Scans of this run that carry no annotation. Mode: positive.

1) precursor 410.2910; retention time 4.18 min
# large [> 25 %]
410.290
# small [≤ 25 %]
135.116 / 189.163 / 119.087 / 133.101 / 391.218 / 85.028 / 237.111 / 95.086 / 129.070 / 142.940 / 243.077 / 143.096 / 147.111

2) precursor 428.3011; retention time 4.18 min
# large [> 25 %]
428.303
# small [≤ 25 %]
189.164 / 426.287 / 117.092 / 213.079 / 145.044 / 85.025 / 162.112 / 197.134 / 410.257 / 393.269 / 426.374 / 95.053 / 205.163

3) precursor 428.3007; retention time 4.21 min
# large [> 25 %]
428.303 / 85.029 / 130.047
# small [≤ 25 %]
151.113 / 189.163 / 349.156 / 208.091 / 409.181 / 358.163 / 105.070 / 224.138 / 413.222 / 331.229 / 172.973

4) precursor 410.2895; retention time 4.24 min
# large [> 25 %]
410.285 / 255.212 / 95.084 / 213.138 / 216.196 / 161.140 / 392.212 / 176.118 / 408.738 / 93.072 / 203.106 / 393.273 / 270.148 / 373.336

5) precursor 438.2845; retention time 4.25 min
# large [> 25 %]
438.284
# small [≤ 25 %]
259.165 / 132.088 / 287.136 / 260.173 / 436.269 / 199.096 / 93.068 / 97.066 / 198.122 / 283.208 / 393.151 / 435.768 / 217.151

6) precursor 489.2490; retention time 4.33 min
# large [> 25 %]
489.242 / 261.040 / 227.132 / 355.225 / 313.205 / 192.154 / 190.958
# small [≤ 25 %]
206.128 / 199.020 / 337.101 / 125.101 / 295.018 / 346.129 / 262.929

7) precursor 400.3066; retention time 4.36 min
# large [> 25 %]
400.306 / 226.116 / 323.224 / 193.094 / 278.186 / 198.141 / 277.174
# small [≤ 25 %]
197.125 / 152.082 / 215.136 / 298.145 / 398.293 / 159.121 / 150.118

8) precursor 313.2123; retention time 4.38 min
# large [> 25 %]
84.043 / 186.072 / 161.089 / 301.124 / 305.156 / 298.262 / 149.063 / 167.144 / 95.086 / 139.107 / 241.993 / 105.035 / 173.128 / 190.109

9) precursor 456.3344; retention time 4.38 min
# large [> 25 %]
456.330
# small [≤ 25 %]
454.314 / 129.054 / 147.113 / 193.161 / 217.195 / 395.222 / 117.071 / 454.212 / 86.036 / 95.086 / 233.196 / 454.246 / 184.140

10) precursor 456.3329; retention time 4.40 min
# large [> 25 %]
456.329 / 454.318
# small [≤ 25 %]
220.072 / 365.177 / 293.187 / 147.082 / 431.157 / 437.136 / 141.091 / 145.049 / 450.773 / 146.124 / 177.164 / 155.127

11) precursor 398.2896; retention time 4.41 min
# large [> 25 %]
398.291
# small [≤ 25 %]
191.180 / 201.166 / 237.181 / 139.151 / 211.255 / 85.032 / 295.230 / 121.067 / 139.114 / 145.105 / 119.083 / 379.207 / 159.116

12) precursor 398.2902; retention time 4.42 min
# large [> 25 %]
398.290
# small [≤ 25 %]
139.144 / 109.107 / 209.191 / 311.190 / 369.195 / 319.188 / 381.222 / 85.028 / 172.112 / 297.152 / 286.151 / 261.179 / 172.089

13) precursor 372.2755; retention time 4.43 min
# large [> 25 %]
372.276
# small [≤ 25 %]
170.177 / 184.184 / 247.125 / 151.150 / 255.208 / 297.139 / 291.114 / 361.161 / 85.028 / 353.240 / 97.992 / 183.171 / 271.202

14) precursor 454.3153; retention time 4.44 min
# large [> 25 %]
454.317
# small [≤ 25 %]
251.205 / 215.181 / 99.078 / 252.201 / 227.132 / 145.048 / 411.221 / 136.121 / 93.070 / 119.090 / 141.075 / 266.139 / 85.028

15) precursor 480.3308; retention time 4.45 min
# large [> 25 %]
480.334 / 123.039 / 117.092 / 149.100 / 163.981 / 135.122
# small [≤ 25 %]
465.044 / 234.072 / 137.064 / 248.091 / 335.148 / 446.136 / 269.143 / 444.146

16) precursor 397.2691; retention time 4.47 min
# large [> 25 %]
233.202 / 381.265 / 379.288 / 165.056 / 225.117 / 351.164 / 379.257 / 226.916 / 221.184 / 192.105 / 216.178 / 249.142 / 177.043 / 250.209

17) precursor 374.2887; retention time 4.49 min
# large [> 25 %]
374.291
# small [≤ 25 %]
297.203 / 179.100 / 277.064 / 85.021 / 261.220 / 285.221 / 175.096 / 304.092 / 204.125 / 279.238 / 183.136 / 315.207 / 191.104

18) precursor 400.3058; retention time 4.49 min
# large [> 25 %]
400.304
# small [≤ 25 %]
137.119 / 240.239 / 369.129 / 85.019 / 398.271 / 378.199 / 382.253 / 147.115 / 323.152 / 130.051 / 321.222 / 387.135 / 99.045

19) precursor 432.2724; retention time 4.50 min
# large [> 25 %]
373.198 / 414.297 / 374.200 / 289.179
# small [≤ 25 %]
179.161 / 290.183 / 430.320 / 359.184 / 329.202 / 134.070 / 354.996 / 415.151 / 213.125 / 145.040

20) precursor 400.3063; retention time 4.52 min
# large [> 25 %]
400.304 / 398.290
# small [≤ 25 %]
167.145 / 217.115 / 263.094 / 391.170 / 203.180 / 123.080 / 198.149 / 382.311 / 383.149 / 398.212 / 175.098 / 220.178

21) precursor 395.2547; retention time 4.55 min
# large [> 25 %]
266.211 / 250.191 / 84.047 / 113.059 / 349.242 / 385.191 / 268.203 / 101.067 / 129.066 / 380.314 / 393.743 / 127.107 / 249.184 / 350.658

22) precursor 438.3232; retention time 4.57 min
# large [> 25 %]
438.321
# small [≤ 25 %]
131.090 / 223.125 / 245.132 / 142.948 / 95.106 / 111.046 / 189.125 / 267.164 / 109.105 / 160.946 / 255.211 / 259.204 / 233.090

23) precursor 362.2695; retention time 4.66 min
# large [> 25 %]
307.273 / 323.103 / 199.079 / 133.101 / 177.115 / 241.228 / 178.124 / 336.045 / 360.152 / 163.113 / 115.076 / 210.145 / 285.205 / 139.008

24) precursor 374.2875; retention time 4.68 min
# large [> 25 %]
374.291 / 355.199 / 298.213 / 308.089 / 355.262 / 349.960 / 113.063
# small [≤ 25 %]
185.130 / 261.147 / 337.222 / 355.107 / 261.195 / 262.258 / 145.098

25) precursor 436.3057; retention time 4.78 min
# large [> 25 %]
436.306
# small [≤ 25 %]
177.127 / 425.185 / 85.025 / 99.083 / 159.121 / 109.063 / 263.128 / 166.125 / 313.150 / 108.090 / 323.149 / 381.047 / 434.197

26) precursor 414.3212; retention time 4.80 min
# large [> 25 %]
414.320 / 412.301 / 85.028 / 149.124
# small [≤ 25 %]
133.113 / 261.111 / 107.086 / 161.135 / 237.224 / 188.156 / 343.246 / 389.455 / 144.025 / 292.147

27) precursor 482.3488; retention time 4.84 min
# large [> 25 %]
482.347
# small [≤ 25 %]
147.115 / 99.082 / 194.114 / 265.144 / 280.273 / 339.159 / 143.107 / 190.125 / 175.112 / 243.209 / 263.130 / 85.039 / 119.083

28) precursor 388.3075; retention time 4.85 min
# large [> 25 %]
388.305
# small [≤ 25 %]
386.288 / 85.029 / 144.090 / 145.051 / 277.134 / 379.242 / 379.762 / 131.971 / 187.081 / 227.138 / 385.273 / 111.044 / 275.158

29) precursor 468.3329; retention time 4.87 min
# large [> 25 %]
468.333 / 215.183
# small [≤ 25 %]
144.110 / 307.227 / 451.216 / 285.114 / 101.059 / 133.066 / 99.085 / 189.113 / 187.133 / 235.149 / 278.109 / 137.059

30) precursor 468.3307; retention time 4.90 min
# large [> 25 %]
468.329 / 99.081 / 254.998 / 137.096 / 184.054 / 272.285 / 154.132 / 465.295 / 219.068 / 195.100 / 206.105 / 216.107 / 267.167 / 283.134

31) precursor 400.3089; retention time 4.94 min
# large [> 25 %]
400.305 / 398.295 / 85.027 / 129.052 / 213.108 / 221.134 / 95.043 / 183.169 / 376.215 / 97.105 / 248.054 / 109.102 / 139.074 / 231.253

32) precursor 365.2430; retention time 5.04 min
# large [> 25 %]
365.246
# small [≤ 25 %]
232.166 / 118.032 / 234.088 / 309.027 / 135.115 / 189.165 / 200.067 / 109.103 / 158.058 / 171.085 / 123.043 / 163.154 / 85.032

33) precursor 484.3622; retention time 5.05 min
# large [> 25 %]
484.363
# small [≤ 25 %]
281.245 / 177.168 / 436.167 / 210.110 / 91.058 / 121.104 / 282.254 / 145.054 / 173.136 / 275.169 / 337.171 / 138.136 / 245.225

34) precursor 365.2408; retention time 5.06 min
# large [> 25 %]
197.109 / 175.007 / 123.114 / 261.051 / 125.980 / 363.163 / 174.123 / 324.031 / 347.269 / 307.180 / 189.067 / 189.158 / 144.097 / 161.138

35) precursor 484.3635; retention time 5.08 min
# large [> 25 %]
484.363 / 257.137 / 467.295
# small [≤ 25 %]
145.048 / 153.093 / 306.104 / 99.086 / 119.090 / 307.150 / 309.945 / 427.213 / 144.117 / 241.090 / 246.222

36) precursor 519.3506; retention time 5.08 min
# large [> 25 %]
519.349
# small [≤ 25 %]
517.317 / 434.102 / 425.720 / 498.506 / 205.109 / 103.059 / 507.496 / 421.212 / 490.000 / 307.154 / 245.143 / 298.187 / 133.113

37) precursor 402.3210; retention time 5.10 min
# large [> 25 %]
402.321
# small [≤ 25 %]
400.300 / 115.099 / 359.178 / 85.027 / 276.266 / 343.261 / 391.175 / 246.237 / 205.191 / 227.105 / 387.168 / 145.048 / 283.188

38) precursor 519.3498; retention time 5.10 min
# large [> 25 %]
519.352
# small [≤ 25 %]
507.496 / 225.093 / 319.120 / 142.137 / 395.488 / 404.277 / 417.273 / 457.274 / 139.114 / 201.036 / 429.244 / 517.316 / 516.399

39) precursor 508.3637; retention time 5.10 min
# large [> 25 %]
508.365 / 489.361
# small [≤ 25 %]
141.120 / 464.842 / 131.088 / 105.070 / 204.106 / 464.890 / 110.097 / 183.102 / 506.742 / 93.070 / 176.091 / 228.088

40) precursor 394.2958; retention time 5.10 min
# large [> 25 %]
394.296
# small [≤ 25 %]
109.102 / 369.961 / 249.105 / 357.169 / 123.111 / 392.701 / 85.027 / 105.072 / 216.023 / 219.098 / 283.161 / 375.250 / 219.175

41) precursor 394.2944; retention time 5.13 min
# large [> 25 %]
394.297
# small [≤ 25 %]
392.273 / 333.204 / 207.133 / 236.125 / 161.132 / 245.120 / 333.157 / 93.066 / 99.049 / 208.106 / 334.201 / 359.246 / 85.025

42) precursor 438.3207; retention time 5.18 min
# large [> 25 %]
438.326 / 436.310 / 163.108 / 210.934 / 109.101 / 421.302 / 151.148 / 289.181 / 336.166 / 351.849 / 377.224 / 421.229 / 99.079 / 102.059

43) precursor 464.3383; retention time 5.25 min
# large [> 25 %]
464.336 / 227.104 / 85.030 / 368.227 / 159.103 / 418.289
# small [≤ 25 %]
147.117 / 175.135 / 269.268 / 314.158 / 323.220 / 101.094 / 117.090 / 151.113

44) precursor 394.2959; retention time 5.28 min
# large [> 25 %]
394.298
# small [≤ 25 %]
179.069 / 191.182 / 333.213 / 289.093 / 268.264 / 269.268 / 386.204 / 85.027 / 291.267 / 291.135 / 375.224 / 392.196 / 140.076

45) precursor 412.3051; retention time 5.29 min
# large [> 25 %]
412.304
# small [≤ 25 %]
85.027 / 136.124 / 223.137 / 292.193 / 145.054 / 119.083 / 240.240 / 328.387 / 95.088 / 169.158 / 323.255 / 332.140 / 405.178

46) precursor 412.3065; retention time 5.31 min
# large [> 25 %]
412.307
# small [≤ 25 %]
145.050 / 185.088 / 323.259 / 150.094 / 111.126 / 121.100 / 315.693 / 227.054 / 95.082 / 141.096 / 147.086 / 221.119 / 191.175

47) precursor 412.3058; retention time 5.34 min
# large [> 25 %]
412.305
# small [≤ 25 %]
109.101 / 211.203 / 391.225 / 189.116 / 85.028 / 137.101 / 401.821 / 249.111 / 186.097 / 361.165 / 373.047 / 393.190 / 209.196

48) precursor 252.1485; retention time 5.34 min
# large [> 25 %]
252.147 / 231.128 / 166.089 / 214.917 / 174.087 / 232.998
# small [≤ 25 %]
231.075 / 235.186 / 205.077 / 163.146 / 203.105 / 151.025 / 133.016 / 249.108

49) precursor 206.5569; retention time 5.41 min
# large [> 25 %]
105.034 / 160.988 / 197.009
# small [≤ 25 %]
105.054 / 195.047 / 105.078 / 186.042 / 179.000 / 176.099 / 198.054

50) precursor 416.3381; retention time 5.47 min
# large [> 25 %]
416.338
# small [≤ 25 %]
85.028 / 369.264 / 109.032 / 414.718 / 99.045 / 112.087 / 255.157 / 374.190 / 167.138 / 337.240 / 378.870 / 414.314 / 147.077

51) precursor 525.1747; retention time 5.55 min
# large [> 25 %]
525.173
# small [≤ 25 %]
507.325 / 347.216 / 335.224 / 101.059 / 108.045 / 99.083 / 193.119 / 232.154 / 313.126 / 381.199 / 421.343 / 523.323 / 157.118

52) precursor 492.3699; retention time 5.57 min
# large [> 25 %]
492.375
# small [≤ 25 %]
395.310 / 93.072 / 183.115 / 473.201 / 121.098 / 360.175 / 439.321 / 97.058 / 119.081 / 223.096 / 213.108 / 233.150 / 431.266

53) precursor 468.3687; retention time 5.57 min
# large [> 25 %]
468.370 / 121.104
# small [≤ 25 %]
229.142 / 253.129 / 453.280 / 393.115 / 175.130 / 278.140 / 195.117 / 276.098 / 289.096 / 379.281 / 445.091 / 199.101

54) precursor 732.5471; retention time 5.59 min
# large [> 25 %]
732.549 / 175.135 / 729.414 / 730.969 / 184.073 / 571.357 / 239.087 / 715.273 / 217.125 / 509.067 / 682.269 / 176.139 / 108.049 / 414.475

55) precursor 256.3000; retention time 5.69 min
# large [> 25 %]
256.300
# small [≤ 25 %]
97.103 / 153.127 / 239.182 / 125.146 / 237.227 / 231.938 / 219.204 / 137.005

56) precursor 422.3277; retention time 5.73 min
# large [> 25 %]
422.325
# small [≤ 25 %]
109.099 / 85.027 / 361.233 / 246.025 / 159.076 / 251.165 / 144.150 / 362.236 / 202.995 / 257.178 / 229.072 / 149.137 / 305.202

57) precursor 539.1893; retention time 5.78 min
# large [> 25 %]
539.191
# small [≤ 25 %]
537.338 / 113.061 / 275.202 / 187.005 / 353.239 / 107.082 / 245.146 / 267.213 / 339.218 / 407.310 / 442.981 / 253.107 / 214.148

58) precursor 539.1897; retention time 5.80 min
# large [> 25 %]
539.187
# small [≤ 25 %]
523.386 / 537.311 / 189.111 / 354.254 / 363.167 / 431.211 / 465.285 / 422.247 / 190.129 / 455.691 / 124.046 / 267.112 / 194.081

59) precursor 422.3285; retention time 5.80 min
# large [> 25 %]
422.331 / 364.336 / 405.164 / 257.127 / 420.314 / 363.327 / 121.104 / 184.070
# small [≤ 25 %]
85.025 / 159.089 / 123.117 / 233.087 / 206.154 / 368.117

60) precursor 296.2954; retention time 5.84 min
# large [> 25 %]
296.296
# small [≤ 25 %]
95.086 / 199.065 / 137.173 / 123.078 / 120.089 / 283.328 / 279.227 / 244.151 / 278.193 / 290.680

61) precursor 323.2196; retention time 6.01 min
# large [> 25 %]
323.218
# small [≤ 25 %]
312.196 / 115.082 / 321.651 / 83.082 / 205.197 / 283.157 / 113.078 / 245.269

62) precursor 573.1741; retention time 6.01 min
# large [> 25 %]
573.174
# small [≤ 25 %]
451.143 / 299.147 / 233.083 / 571.347 / 346.252 / 126.099 / 184.132 / 231.063 / 331.186 / 373.232 / 329.091 / 385.211 / 273.157

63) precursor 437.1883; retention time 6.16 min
# large [> 25 %]
341.261 / 437.187 / 225.150 / 349.227 / 223.138 / 241.146 / 331.214 / 421.216 / 261.177 / 342.270 / 357.233 / 375.244
# small [≤ 25 %]
419.174 / 259.155

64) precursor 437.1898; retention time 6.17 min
# large [> 25 %]
437.187 / 341.266 / 421.221 / 261.164 / 223.136 / 225.152 / 331.213 / 243.163 / 325.027 / 429.103 / 118.092 / 211.086 / 337.173 / 114.088

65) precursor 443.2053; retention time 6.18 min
# large [> 25 %]
443.203 / 363.311 / 364.311
# small [≤ 25 %]
363.245 / 380.254 / 195.118 / 89.057 / 237.101 / 365.313 / 242.132 / 133.086 / 363.356 / 437.190 / 99.108

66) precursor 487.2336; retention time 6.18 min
# large [> 25 %]
487.232
# small [≤ 25 %]
175.056 / 307.236 / 181.067 / 185.125 / 327.271 / 333.159 / 363.245 / 371.229 / 371.693 / 369.336 / 405.277 / 423.322 / 85.107

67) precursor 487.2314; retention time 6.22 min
# large [> 25 %]
487.230
# small [≤ 25 %]
367.282 / 89.060 / 407.275 / 407.334 / 383.274 / 239.160 / 201.155 / 227.186 / 101.051 / 217.145 / 320.231 / 452.376 / 268.800

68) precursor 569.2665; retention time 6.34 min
# large [> 25 %]
569.266 / 489.311
# small [≤ 25 %]
233.071 / 189.048 / 445.278 / 567.223 / 277.101 / 243.165 / 401.258 / 375.236 / 331.214 / 207.053 / 259.161 / 289.177

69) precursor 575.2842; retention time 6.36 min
# large [> 25 %]
575.283
# small [≤ 25 %]
495.387 / 455.332 / 496.388 / 495.328 / 456.335 / 326.145 / 238.136 / 497.398 / 462.089 / 363.253 / 301.269 / 573.367 / 91.080

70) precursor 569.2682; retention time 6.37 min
# large [> 25 %]
569.269 / 489.309
# small [≤ 25 %]
331.216 / 233.067 / 490.320 / 218.155 / 399.239 / 267.160 / 223.144 / 305.198 / 395.163 / 185.093 / 261.182 / 207.055

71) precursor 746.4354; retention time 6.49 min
# large [> 25 %]
649.450 / 650.450
# small [≤ 25 %]
651.453 / 453.741 / 277.086 / 607.865 / 97.063 / 667.424 / 233.086 / 165.087 / 233.070 / 516.344 / 517.330 / 619.344

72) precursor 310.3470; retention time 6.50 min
# large [> 25 %]
310.346
# small [≤ 25 %]
163.141 / 197.155 / 127.143 / 291.240 / 263.074 / 231.102 / 299.078 / 292.229 / 167.104 / 259.874 / 289.069 / 97.099

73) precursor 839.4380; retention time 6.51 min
# large [> 25 %]
839.440
# small [≤ 25 %]
720.502 / 719.487 / 283.107 / 427.241 / 739.506 / 233.220 / 720.495 / 123.115 / 399.211 / 483.290 / 836.471 / 837.552 / 394.221

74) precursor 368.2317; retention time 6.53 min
# large [> 25 %]
368.231 / 203.115 / 324.322
# small [≤ 25 %]
347.176 / 324.708 / 232.136 / 289.128 / 174.088 / 261.149 / 349.179 / 268.261 / 339.191 / 107.061 / 191.065

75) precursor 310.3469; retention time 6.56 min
# large [> 25 %]
310.346
# small [≤ 25 %]
286.174 / 171.118 / 253.141 / 308.327 / 111.117 / 275.237 / 273.160 / 257.136 / 117.097 / 167.089

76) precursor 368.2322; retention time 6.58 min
# large [> 25 %]
324.325 / 368.234
# small [≤ 25 %]
203.110 / 232.129 / 155.103 / 233.047 / 325.328 / 347.178 / 204.980 / 274.175 / 308.142 / 140.083 / 300.979 / 137.131

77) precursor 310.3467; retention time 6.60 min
# large [> 25 %]
310.349
# small [≤ 25 %]
289.157 / 105.072 / 149.096 / 257.057 / 268.259 / 121.104 / 155.105 / 270.319 / 274.241 / 293.252 / 124.079 / 149.132 / 213.164

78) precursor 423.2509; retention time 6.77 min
# large [> 25 %]
367.180 / 180.987 / 349.174 / 162.977 / 186.950 / 239.155 / 237.056 / 415.248 / 362.320 / 421.357 / 407.747 / 133.085 / 205.020 / 338.205

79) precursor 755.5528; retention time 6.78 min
# large [> 25 %]
157.122 / 215.164 / 99.081
# small [≤ 25 %]
273.205 / 233.175 / 175.132 / 117.091 / 331.248 / 158.126 / 755.550 / 115.075 / 216.167 / 159.136 / 291.219

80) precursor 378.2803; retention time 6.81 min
# large [> 25 %]
117.091 / 233.172 / 133.085
# small [≤ 25 %]
339.239 / 101.095 / 261.256 / 107.074 / 132.972 / 232.169 / 287.189 / 97.069 / 195.124 / 283.133 / 133.101

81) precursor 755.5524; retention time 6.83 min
# large [> 25 %]
157.122 / 215.164
# small [≤ 25 %]
99.081 / 233.173 / 158.124 / 117.092 / 101.096 / 175.132 / 273.207 / 216.167 / 115.075 / 159.139 / 331.248 / 100.085

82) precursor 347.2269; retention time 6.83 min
# large [> 25 %]
347.228
# small [≤ 25 %]
261.157 / 174.092 / 203.060 / 332.302 / 232.133 / 179.983 / 247.084 / 97.006 / 176.979 / 203.102 / 266.051 / 99.081 / 133.099

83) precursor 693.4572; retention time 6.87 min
# large [> 25 %]
693.452
# small [≤ 25 %]
291.087 / 353.250 / 115.099 / 375.296 / 189.089 / 189.119 / 423.261 / 424.204 / 691.420 / 507.337 / 613.411 / 235.140 / 339.228

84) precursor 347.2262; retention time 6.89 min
# large [> 25 %]
347.226 / 203.110
# small [≤ 25 %]
173.048 / 191.058 / 100.088 / 174.156 / 249.104 / 133.117 / 175.096 / 232.136 / 261.105 / 287.118 / 307.142 / 174.093

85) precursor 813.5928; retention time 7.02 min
# large [> 25 %]
157.122 / 215.166 / 99.080
# small [≤ 25 %]
233.174 / 115.075 / 175.132 / 117.091 / 273.203 / 101.096 / 813.589 / 216.169 / 158.126 / 234.179 / 389.289

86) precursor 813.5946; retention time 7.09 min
# large [> 25 %]
157.122 / 215.162 / 99.081
# small [≤ 25 %]
158.127 / 233.174 / 273.205 / 291.214 / 117.092 / 115.077 / 331.250 / 175.131 / 483.185 / 101.096 / 471.233

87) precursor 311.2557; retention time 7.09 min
# large [> 25 %]
311.253 / 288.067
# small [≤ 25 %]
253.226 / 181.161 / 273.150 / 93.067

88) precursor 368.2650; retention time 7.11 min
# large [> 25 %]
117.090 / 115.112 / 173.152 / 175.132 / 233.175 / 231.197 / 291.187 / 118.095 / 366.277 / 269.803 / 81.032 / 174.156 / 101.103 / 197.141

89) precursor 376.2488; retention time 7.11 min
# large [> 25 %]
376.247
# small [≤ 25 %]
203.111 / 289.129 / 307.147 / 347.219 / 174.093 / 347.175 / 232.132 / 348.177 / 115.113 / 189.075 / 173.041 / 261.108 / 231.071

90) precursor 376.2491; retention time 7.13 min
# large [> 25 %]
376.249
# small [≤ 25 %]
203.109 / 307.138 / 232.129 / 249.102 / 174.095 / 347.174 / 231.796 / 188.066 / 81.022 / 145.069 / 231.098 / 109.109 / 117.090

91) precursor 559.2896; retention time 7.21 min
# large [> 25 %]
559.288
# small [≤ 25 %]
439.336 / 203.128 / 479.328 / 440.354 / 141.160 / 249.067 / 411.298 / 285.279 / 312.196 / 109.101 / 234.228 / 391.353 / 265.101

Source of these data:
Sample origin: Homo sapiens
Instrument: maXis
Preparation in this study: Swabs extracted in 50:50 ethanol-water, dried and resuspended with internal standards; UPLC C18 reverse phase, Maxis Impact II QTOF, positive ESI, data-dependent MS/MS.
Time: Week 8
Clinical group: healthy
Method: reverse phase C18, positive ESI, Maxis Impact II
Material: skin swab, armpit
Dataset: Lululemon clothes study
